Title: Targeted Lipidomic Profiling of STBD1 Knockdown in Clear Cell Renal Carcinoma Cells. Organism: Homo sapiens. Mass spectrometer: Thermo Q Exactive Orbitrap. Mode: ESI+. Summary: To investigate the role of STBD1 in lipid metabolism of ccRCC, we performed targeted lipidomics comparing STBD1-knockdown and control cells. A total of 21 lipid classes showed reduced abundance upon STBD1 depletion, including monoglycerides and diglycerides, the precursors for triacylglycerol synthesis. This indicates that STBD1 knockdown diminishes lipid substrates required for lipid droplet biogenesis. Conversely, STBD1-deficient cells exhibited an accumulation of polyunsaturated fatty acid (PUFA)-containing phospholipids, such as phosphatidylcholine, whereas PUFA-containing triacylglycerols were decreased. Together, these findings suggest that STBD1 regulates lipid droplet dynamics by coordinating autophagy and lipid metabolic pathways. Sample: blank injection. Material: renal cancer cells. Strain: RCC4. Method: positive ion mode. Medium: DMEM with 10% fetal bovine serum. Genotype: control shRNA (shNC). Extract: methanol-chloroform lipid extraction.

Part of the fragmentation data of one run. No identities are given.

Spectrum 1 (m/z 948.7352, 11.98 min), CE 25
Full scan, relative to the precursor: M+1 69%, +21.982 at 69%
#Peak m/z	Relative intensity
832.6583	12
714.7681	6
647.8066	7
624.6245	34
606.6180	100
588.6114	6
579.3990	16
579.3169	6
402.3489	6
340.3582	11
302.3061	9
284.2942	34
266.2845	10
164.9204	18

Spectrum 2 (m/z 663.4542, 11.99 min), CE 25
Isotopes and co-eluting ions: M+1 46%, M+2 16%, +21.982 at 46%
#Peak m/z	Relative intensity
663.4543	5
607.3911	40
551.3281	62
495.2666	100
439.2056	25

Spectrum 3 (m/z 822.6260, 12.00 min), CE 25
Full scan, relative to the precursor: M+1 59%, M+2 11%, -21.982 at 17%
#Peak m/z	Relative intensity
822.6218	100
779.5617	8
681.5760	16
659.5997	5
563.0915	3
223.0455	2
184.0733	14
172.0911	3
164.0085	25
120.9667	14

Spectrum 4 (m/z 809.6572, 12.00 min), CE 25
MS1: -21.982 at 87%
#Peak m/z	Relative intensity
809.6572	100
750.5793	4
747.6386	2
724.6558	2
626.5882	6
579.4068	4
579.3220	3
336.8912	1
264.2674	2
105.1452	2
89.9622	6
89.9569	3
86.0970	4

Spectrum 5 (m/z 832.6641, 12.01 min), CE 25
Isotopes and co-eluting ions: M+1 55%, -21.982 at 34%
#Peak m/z	Relative intensity
832.6636	100
208.1706	1
184.0744	1

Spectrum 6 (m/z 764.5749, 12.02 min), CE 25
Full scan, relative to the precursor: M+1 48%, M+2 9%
#Peak m/z	Relative intensity
102.1283	100

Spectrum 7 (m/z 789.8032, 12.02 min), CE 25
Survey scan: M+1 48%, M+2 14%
#Peak m/z	Relative intensity
789.8032	100
715.7185	11
565.6405	13
548.6161	6
268.2145	5
225.1706	8
208.1433	9
207.1603	13
185.0768	12
184.0735	92
123.0923	7
86.0972	4

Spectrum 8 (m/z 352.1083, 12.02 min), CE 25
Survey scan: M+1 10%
#Peak m/z	Relative intensity
102.1283	100

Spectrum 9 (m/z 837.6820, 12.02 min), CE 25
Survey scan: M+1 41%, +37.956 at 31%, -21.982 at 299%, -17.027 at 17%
#Peak m/z	Relative intensity
837.6805	51
778.6087	100
654.6160	95
632.6314	6
146.9818	36
86.0972	31

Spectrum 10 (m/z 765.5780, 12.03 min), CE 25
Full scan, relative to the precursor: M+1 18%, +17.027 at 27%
#Peak m/z	Relative intensity
579.3911	9
103.1318	15
102.1283	100

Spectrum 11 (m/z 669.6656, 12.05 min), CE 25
#Peak m/z	Relative intensity
624.2316	6
522.5974	68
234.8113	5
148.0758	100

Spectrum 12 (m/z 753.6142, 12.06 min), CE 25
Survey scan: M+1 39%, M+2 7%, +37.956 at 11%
#Peak m/z	Relative intensity
184.0735	100

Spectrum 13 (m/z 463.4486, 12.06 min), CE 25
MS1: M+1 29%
#Peak m/z	Relative intensity
463.4486	100
407.3821	1
115.8650	1
115.8562	1

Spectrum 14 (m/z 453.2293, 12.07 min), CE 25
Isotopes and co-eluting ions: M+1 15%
#Peak m/z	Relative intensity
102.1283	100

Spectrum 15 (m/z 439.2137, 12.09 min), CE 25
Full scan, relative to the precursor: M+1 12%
#Peak m/z	Relative intensity
379.8368	6
102.1283	100
101.9948	5
88.1127	37

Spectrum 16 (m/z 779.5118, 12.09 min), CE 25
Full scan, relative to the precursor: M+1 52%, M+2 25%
#Peak m/z	Relative intensity
779.5106	100
734.6973	1
518.8068	1
319.3371	1

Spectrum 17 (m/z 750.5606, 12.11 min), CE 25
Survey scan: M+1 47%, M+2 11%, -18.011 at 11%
#Peak m/z	Relative intensity
488.7622	4
226.9511	4
184.0733	21
88.1127	100

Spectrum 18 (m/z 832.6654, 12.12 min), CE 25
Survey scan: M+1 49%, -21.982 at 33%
#Peak m/z	Relative intensity
832.6639	100
208.1708	1
208.1493	1
184.0737	1

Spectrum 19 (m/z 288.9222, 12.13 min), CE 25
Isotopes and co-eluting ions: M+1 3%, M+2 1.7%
#Peak m/z	Relative intensity
220.9348	50
90.9773	100

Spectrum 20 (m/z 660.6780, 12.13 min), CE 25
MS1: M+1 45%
#Peak m/z	Relative intensity
660.6776	100
534.5980	5
522.5976	8
447.0528	1
327.7343	1
296.3322	1
156.9291	1
139.0867	18
111.0917	1
109.0275	1

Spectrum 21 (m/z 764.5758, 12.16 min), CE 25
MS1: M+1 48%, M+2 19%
#Peak m/z	Relative intensity
102.1283	100

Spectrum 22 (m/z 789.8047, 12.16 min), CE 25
#Peak m/z	Relative intensity
789.8035	35
207.1604	4
184.0735	100

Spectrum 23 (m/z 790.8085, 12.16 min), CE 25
#Peak m/z	Relative intensity
790.8076	39
207.1619	4
185.0775	8
184.0736	100

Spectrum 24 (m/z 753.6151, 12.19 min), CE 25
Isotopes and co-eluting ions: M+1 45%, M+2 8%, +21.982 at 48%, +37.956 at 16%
#Peak m/z	Relative intensity
184.0734	100
86.0970	6

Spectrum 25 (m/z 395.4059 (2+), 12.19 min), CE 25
#Peak m/z	Relative intensity
579.3376	34
531.0912	8
395.4052	100
387.3937	43
386.8923	97
365.5922	7
317.4392	9
302.3351	9
115.5023	8
97.4800	11

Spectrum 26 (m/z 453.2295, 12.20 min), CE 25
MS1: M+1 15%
#Peak m/z	Relative intensity
102.1283	100
97.4851	5

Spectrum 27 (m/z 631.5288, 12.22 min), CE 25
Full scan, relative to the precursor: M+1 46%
#Peak m/z	Relative intensity
631.5291	100
530.7070	6
431.2741	5

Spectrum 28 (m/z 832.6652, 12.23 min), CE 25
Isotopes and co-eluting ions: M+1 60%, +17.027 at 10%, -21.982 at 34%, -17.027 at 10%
#Peak m/z	Relative intensity
832.6648	100
777.9377	3
720.4988	3
508.0925	3
444.9876	3
310.1521	3
184.0741	7

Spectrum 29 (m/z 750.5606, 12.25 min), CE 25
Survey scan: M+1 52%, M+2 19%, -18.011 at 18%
#Peak m/z	Relative intensity
710.1151	4
184.0735	18
100.2893	4
97.4844	6
88.1128	100

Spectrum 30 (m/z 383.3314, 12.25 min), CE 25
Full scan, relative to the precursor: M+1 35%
#Peak m/z	Relative intensity
383.3306	100
257.7132	4
87.9598	5
81.0705	8

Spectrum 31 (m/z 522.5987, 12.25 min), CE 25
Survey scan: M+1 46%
#Peak m/z	Relative intensity
522.5976	100
209.5364	3
184.2194	4
181.6931	4
101.8270	3
97.4810	5
93.5791	3
86.2708	4
85.7110	3

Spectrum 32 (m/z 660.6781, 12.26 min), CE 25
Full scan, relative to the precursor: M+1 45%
#Peak m/z	Relative intensity
660.6772	100
645.6492	1
591.6237	1
534.5961	6
522.5975	8
484.9432	1
364.0414	1
139.0868	17
134.1006	1
118.0279	1
111.0921	1
108.0456	1

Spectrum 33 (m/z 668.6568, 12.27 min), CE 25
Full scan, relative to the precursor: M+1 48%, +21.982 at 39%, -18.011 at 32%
#Peak m/z	Relative intensity
668.6644	100
642.5334	2
606.6130	3
554.7041	2
485.3263	2
456.0596	2
384.3842	30
311.2946	25

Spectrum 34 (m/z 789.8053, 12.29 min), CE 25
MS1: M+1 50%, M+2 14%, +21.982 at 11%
#Peak m/z	Relative intensity
789.8038	100
715.7202	9
565.6387	13
225.1720	6
208.1446	6
207.1606	13
185.0772	6
184.0735	93
123.0920	7
86.0972	4

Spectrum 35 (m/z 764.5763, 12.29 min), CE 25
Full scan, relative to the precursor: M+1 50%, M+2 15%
#Peak m/z	Relative intensity
102.1283	100

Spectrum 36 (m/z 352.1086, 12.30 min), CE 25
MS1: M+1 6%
#Peak m/z	Relative intensity
315.5843	5
196.8514	5
163.4420	6
102.1282	100
97.4849	14
76.7661	5

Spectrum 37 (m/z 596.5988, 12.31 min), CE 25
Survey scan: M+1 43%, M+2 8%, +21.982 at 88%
#Peak m/z	Relative intensity
596.5966	29
579.3348	17
579.2408	12
578.5878	100
340.3531	7
312.3260	26
302.3049	10
284.2937	39
266.2845	20
213.1390	7
78.8833	6

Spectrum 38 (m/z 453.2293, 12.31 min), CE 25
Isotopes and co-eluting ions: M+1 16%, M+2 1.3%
#Peak m/z	Relative intensity
102.1283	100

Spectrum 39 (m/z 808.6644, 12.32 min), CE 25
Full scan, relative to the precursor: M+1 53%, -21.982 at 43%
#Peak m/z	Relative intensity
808.6641	100
202.1708	1
184.0745	2

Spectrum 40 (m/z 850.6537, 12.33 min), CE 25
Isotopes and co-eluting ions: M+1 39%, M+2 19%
#Peak m/z	Relative intensity
850.6541	100
226.2455	3
184.0740	17
90.9209	3

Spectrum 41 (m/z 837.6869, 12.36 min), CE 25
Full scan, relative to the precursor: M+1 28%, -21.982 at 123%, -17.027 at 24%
#Peak m/z	Relative intensity
837.6881	100
778.6036	17
654.6199	20
359.0669	7
358.0706	8
357.0695	12
356.0714	8
301.0613	7
299.0621	8
241.0934	8
184.0734	14
167.0567	7
146.9822	10
86.0972	7

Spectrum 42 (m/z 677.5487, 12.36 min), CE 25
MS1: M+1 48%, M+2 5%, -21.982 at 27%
#Peak m/z	Relative intensity
677.5497	100
579.3433	11
579.2532	10
344.3149	7
181.8844	6
135.9111	7

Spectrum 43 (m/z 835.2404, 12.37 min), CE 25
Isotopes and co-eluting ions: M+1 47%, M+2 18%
#Peak m/z	Relative intensity
360.0289	28
359.0281	27
358.0684	58
357.0682	93
356.0708	100
355.0700	90
301.0596	51
300.0623	62
299.0618	80
285.0097	28
240.0957	42
239.0950	79
167.0555	49
91.0580	47

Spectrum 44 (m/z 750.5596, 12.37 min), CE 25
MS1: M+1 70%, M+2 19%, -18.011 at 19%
#Peak m/z	Relative intensity
593.8453	5
246.9454	4
184.0733	12
88.1127	100

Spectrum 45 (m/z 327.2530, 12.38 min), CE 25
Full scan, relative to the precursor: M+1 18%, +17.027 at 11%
#Peak m/z	Relative intensity
327.2525	100
309.9147	27
217.1941	31
133.0858	42
127.1118	82
109.1016	82
97.1019	28
89.0600	35
81.0706	42

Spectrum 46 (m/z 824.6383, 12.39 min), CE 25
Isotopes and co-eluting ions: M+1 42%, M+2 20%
#Peak m/z	Relative intensity
824.6381	100
765.5900	16
712.1914	7
387.9333	6
192.1949	6
184.0737	10
146.9821	7

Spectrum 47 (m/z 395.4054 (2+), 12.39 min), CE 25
#Peak m/z	Relative intensity
522.5988	9
395.4051	100
387.3925	25
386.8932	88
337.8491	7
265.5752	7
231.1921	7
209.3479	6
206.9140	7
117.7595	7
97.4850	9
97.4793	10

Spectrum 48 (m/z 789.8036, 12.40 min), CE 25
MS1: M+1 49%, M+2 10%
#Peak m/z	Relative intensity
789.8039	100
715.7149	10
565.6395	13
548.6157	3
225.1719	7
208.1445	10
207.1607	11
185.0773	4
184.0736	63
123.0919	7
86.0968	3

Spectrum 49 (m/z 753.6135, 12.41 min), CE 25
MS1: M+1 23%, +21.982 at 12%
#Peak m/z	Relative intensity
184.0735	100

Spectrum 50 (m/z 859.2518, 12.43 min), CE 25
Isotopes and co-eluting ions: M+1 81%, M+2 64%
#Peak m/z	Relative intensity
621.8354	100
225.9189	64
179.8121	77
113.0668	71

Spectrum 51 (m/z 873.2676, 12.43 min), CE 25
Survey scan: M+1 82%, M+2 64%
#Peak m/z	Relative intensity
852.5035	92
749.6175	90
696.8436	93
600.8774	100
528.2006	93
392.2683	85
369.9869	81
253.9134	74
212.9391	71
195.8783	73
158.9914	80
135.1635	77
118.0791	67

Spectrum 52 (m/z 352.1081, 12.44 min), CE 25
#Peak m/z	Relative intensity
102.1283	100

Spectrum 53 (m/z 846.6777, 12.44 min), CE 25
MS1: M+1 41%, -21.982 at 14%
#Peak m/z	Relative intensity
846.6797	100
661.6172	3
184.0735	36
94.0761	5
94.0696	2

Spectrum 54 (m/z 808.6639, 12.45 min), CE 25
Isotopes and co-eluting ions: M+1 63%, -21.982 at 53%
#Peak m/z	Relative intensity
808.6641	100
264.2707	1
184.0738	3
146.9814	1
86.0972	1

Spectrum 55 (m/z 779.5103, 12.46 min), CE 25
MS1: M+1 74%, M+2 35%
#Peak m/z	Relative intensity
779.5111	100
661.4004	2
534.5817	2
351.9248	2
207.1876	1

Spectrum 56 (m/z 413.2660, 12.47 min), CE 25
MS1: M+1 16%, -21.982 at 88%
#Peak m/z	Relative intensity
413.2659	100
248.7331	11
87.9069	13

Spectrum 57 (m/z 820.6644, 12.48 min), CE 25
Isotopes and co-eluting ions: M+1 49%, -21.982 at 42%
#Peak m/z	Relative intensity
820.6640	100
359.1106	1
184.0727	5
184.0589	1
148.1019	1
103.0969	1

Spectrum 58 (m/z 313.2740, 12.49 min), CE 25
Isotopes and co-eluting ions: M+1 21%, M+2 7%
#Peak m/z	Relative intensity
313.2735	100
305.8253	38
182.7885	35
95.0863	39

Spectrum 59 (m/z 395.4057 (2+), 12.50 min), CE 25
#Peak m/z	Relative intensity
692.9520	6
519.8744	6
395.4043	100
387.3942	28
386.8922	99
367.4342	6
343.3876	6
338.3483	8
212.1257	5
179.6938	7
159.3809	6
159.3311	6
99.1138	6
97.4822	18

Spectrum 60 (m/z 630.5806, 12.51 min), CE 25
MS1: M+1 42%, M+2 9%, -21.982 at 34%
#Peak m/z	Relative intensity
630.5806	100
532.7589	4
312.1032	4
160.8363	3

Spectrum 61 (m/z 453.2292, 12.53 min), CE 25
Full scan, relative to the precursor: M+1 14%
#Peak m/z	Relative intensity
102.1282	100

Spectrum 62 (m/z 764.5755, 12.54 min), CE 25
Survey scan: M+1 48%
#Peak m/z	Relative intensity
184.0735	4
102.1283	100

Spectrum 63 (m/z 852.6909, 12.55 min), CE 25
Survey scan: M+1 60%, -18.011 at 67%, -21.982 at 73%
#Peak m/z	Relative intensity
852.6903	100
793.6097	2
640.5275	1
579.2898	6
516.5765	1
184.0735	14
135.1215	2
86.0973	2

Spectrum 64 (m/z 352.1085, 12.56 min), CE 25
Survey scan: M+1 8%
#Peak m/z	Relative intensity
102.1283	100

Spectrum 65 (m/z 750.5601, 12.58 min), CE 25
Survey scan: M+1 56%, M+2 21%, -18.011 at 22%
#Peak m/z	Relative intensity
579.2730	14
460.2003	4
381.7343	4
184.0727	6
88.1128	100

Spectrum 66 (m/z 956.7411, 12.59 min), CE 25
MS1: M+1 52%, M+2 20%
#Peak m/z	Relative intensity
956.7397	15
632.6344	12
616.6410	7
614.6245	10
282.2793	9
264.2687	100
252.2685	11

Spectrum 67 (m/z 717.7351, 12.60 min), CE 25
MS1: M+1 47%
#Peak m/z	Relative intensity
717.7292	18
674.6887	11
651.3470	5
593.6351	96
582.8563	4
522.5888	5
447.9127	4
218.7643	4
125.1076	100

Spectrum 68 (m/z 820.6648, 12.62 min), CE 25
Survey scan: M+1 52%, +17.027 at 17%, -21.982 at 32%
#Peak m/z	Relative intensity
820.6635	100
803.4938	3
766.0607	3
649.2400	3
480.7461	3
396.8817	3
325.8752	3
217.9173	3
203.1305	3
184.0739	9

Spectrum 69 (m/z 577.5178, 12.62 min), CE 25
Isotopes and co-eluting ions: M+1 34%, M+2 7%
#Peak m/z	Relative intensity
577.5175	100
173.0835	2
102.1281	2
91.9154	2

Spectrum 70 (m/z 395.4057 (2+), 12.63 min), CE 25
#Peak m/z	Relative intensity
732.7379	5
488.7950	5
395.4056	99
387.3946	24
386.8922	100
372.8733	5
358.3625	5
337.8519	7
144.0513	4
108.0299	5
97.4837	11
86.6701	4

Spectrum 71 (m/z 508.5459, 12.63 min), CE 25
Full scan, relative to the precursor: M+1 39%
#Peak m/z	Relative intensity
508.5454	100
178.1214	3
123.8849	2
104.0975	2
93.0480	3

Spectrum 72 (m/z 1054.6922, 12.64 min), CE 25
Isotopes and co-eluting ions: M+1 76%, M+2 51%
#Peak m/z	Relative intensity
996.7321	100
579.2952	6

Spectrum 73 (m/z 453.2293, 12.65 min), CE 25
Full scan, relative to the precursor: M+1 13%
#Peak m/z	Relative intensity
102.1283	100

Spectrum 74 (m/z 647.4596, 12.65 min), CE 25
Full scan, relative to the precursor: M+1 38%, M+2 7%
#Peak m/z	Relative intensity
647.4568	100
591.3968	3
565.4798	1
441.2921	12
423.2095	1
403.2411	1
403.1206	1
385.2301	2
383.2330	1
347.1780	6
341.3598	1
291.1152	2
189.1636	1
147.1168	2

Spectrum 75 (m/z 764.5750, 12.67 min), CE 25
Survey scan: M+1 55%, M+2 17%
#Peak m/z	Relative intensity
102.1283	100

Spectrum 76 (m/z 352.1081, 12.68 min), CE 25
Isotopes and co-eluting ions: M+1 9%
#Peak m/z	Relative intensity
341.6973	6
326.0966	6
128.8927	6
102.1283	100
99.9242	6
89.0331	6

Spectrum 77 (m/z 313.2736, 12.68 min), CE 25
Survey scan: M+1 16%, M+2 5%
#Peak m/z	Relative intensity
313.2730	100
271.2260	23
95.0862	32
84.0915	13
81.0704	26

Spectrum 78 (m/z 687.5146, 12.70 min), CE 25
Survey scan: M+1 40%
#Peak m/z	Relative intensity
619.5278	100
90.9773	13

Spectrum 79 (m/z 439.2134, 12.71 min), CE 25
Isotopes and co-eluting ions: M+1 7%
#Peak m/z	Relative intensity
344.3349	9
140.9801	7
102.1283	100
88.1127	28

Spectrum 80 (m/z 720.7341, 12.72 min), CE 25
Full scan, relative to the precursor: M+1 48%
#Peak m/z	Relative intensity
184.0734	29
102.1283	100

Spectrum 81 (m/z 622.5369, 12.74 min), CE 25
#Peak m/z	Relative intensity
622.5374	100
586.1685	5
494.9089	5
398.3032	5
338.2802	5
314.3869	4
223.7777	5
88.9242	6

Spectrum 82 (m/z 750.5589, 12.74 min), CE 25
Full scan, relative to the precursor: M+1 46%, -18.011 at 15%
#Peak m/z	Relative intensity
709.3804	45
184.0739	5
88.1127	100

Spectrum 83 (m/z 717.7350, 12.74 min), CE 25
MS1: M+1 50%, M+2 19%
#Peak m/z	Relative intensity
717.7256	19
674.6921	9
593.6346	100
579.3998	5
579.3198	11
522.6016	7
321.3680	4
272.1320	5
125.1077	98
84.0408	6

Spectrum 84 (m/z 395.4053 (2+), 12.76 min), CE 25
#Peak m/z	Relative intensity
732.7432	6
715.7106	5
395.4055	91
387.3933	32
386.8920	100
337.8501	12
97.4861	9
97.4798	8

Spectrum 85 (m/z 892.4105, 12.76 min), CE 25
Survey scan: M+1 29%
#Peak m/z	Relative intensity
892.4104	100
709.6100	7
146.9818	16
103.9318	3
86.0971	6

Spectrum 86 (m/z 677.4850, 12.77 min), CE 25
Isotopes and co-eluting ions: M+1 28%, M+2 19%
#Peak m/z	Relative intensity
619.5278	19
579.2994	22
543.0955	9
362.2983	8
256.1031	9
210.9457	9
199.9768	9
147.0544	9
80.9486	100

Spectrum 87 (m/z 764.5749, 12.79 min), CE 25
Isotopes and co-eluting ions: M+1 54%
#Peak m/z	Relative intensity
102.1283	100

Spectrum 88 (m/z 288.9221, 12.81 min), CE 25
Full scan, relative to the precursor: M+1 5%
#Peak m/z	Relative intensity
220.9341	39
97.4799	6
90.9773	100

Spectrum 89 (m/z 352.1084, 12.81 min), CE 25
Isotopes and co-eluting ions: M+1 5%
#Peak m/z	Relative intensity
102.1283	100

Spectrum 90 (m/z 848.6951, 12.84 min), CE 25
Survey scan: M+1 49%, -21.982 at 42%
#Peak m/z	Relative intensity
848.6948	100
825.3531	3
588.0740	3
490.3191	3
390.7979	3
340.3603	2
222.0625	3
184.0736	34
176.9119	2
151.1613	2

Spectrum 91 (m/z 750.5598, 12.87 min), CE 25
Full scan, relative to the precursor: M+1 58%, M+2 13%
#Peak m/z	Relative intensity
494.2844	4
451.4975	5
261.1970	5
184.0732	8
139.0138	5
133.0178	4
88.1127	100
